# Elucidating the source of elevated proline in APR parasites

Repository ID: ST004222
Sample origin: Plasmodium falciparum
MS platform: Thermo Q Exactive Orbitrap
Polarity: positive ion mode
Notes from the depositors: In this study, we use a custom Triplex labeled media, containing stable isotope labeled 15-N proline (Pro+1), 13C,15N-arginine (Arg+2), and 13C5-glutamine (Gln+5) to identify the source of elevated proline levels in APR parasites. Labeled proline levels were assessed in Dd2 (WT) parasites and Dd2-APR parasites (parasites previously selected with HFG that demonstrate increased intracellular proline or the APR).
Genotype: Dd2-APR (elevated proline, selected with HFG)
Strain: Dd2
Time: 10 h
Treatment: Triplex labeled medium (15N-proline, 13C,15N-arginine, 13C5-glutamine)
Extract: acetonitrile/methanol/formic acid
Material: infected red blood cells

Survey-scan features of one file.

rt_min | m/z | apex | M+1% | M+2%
5.71 | 340.394 | 2.2e5 | - | -
5.71 | 458.421 | 2.2e5 | 32 | -
5.71 | 344.317 | 1.9e5 | - | -
5.73 | 258.280 | 8.0e5 | 18 | -
5.73 | 312.363 | 3.7e5 | 25 | -
5.73 | 282.280 | 3.6e5 | 22 | -
5.73 | 316.322 | 3.1e5 | - | -
5.73 | 319.162 | 2.8e5 | - | -
5.73 | 268.264 | 2.5e5 | - | -
5.73 | 636.425 | 2.3e5 | 43 | -
5.74 | 111.020 | 8.9e5 | - | -
5.74 | 328.916 | 6.4e5 | - | -
5.74 | 305.900 | 5.6e5 | - | -
5.74 | 287.889 | 5.1e5 | - | -
5.74 | 174.954 | 5.0e5 | - | -
5.74 | 109.023 | 4.4e5 | - | -
5.74 | 112.018 | 3.7e5 | - | -
5.74 | 97.515 | 3.0e5 | - | -
5.74 | 143.959 | 2.2e5 | - | -
5.74 | 213.983 | 2.2e5 | - | -
5.74 | 213.960 | 2.1e5 | - | -
5.74 | 231.971 | 2.0e5 | - | -
5.74 | 203.931 | 1.7e5 | - | -
5.75 | 634.409 | 2.3e5 | - | -
5.75 | 214.125 | 1.7e5 | - | -
5.75 | 89.507 | 2.1e5 | - | -
5.76 | 318.280 | 3.1e5 | 25 | -
5.76 | 316.285 | 2.2e5 | 25 | -
5.76 | 214.056 | 1.7e5 | - | -
5.76 | 245.187 | 8.7e5 | - | -
5.76 | 214.101 | 2.0e5 | - | -
5.77 | 651.147 | 2.2e5 | - | -
5.77 | 214.007 | 2.2e5 | - | -
5.77 | 348.327 | 6.7e5 | 25 | -
5.77 | 258.243 | 3.8e5 | - | -
5.77 | 400.379 | 2.4e5 | 28 | -
5.78 | 318.887 | 4.4e5 | - | -
5.78 | 287.889 | 4.0e5 | - | -
5.78 | 203.931 | 2.1e5 | - | -
5.78 | 186.222 | 9.7e5 | - | -
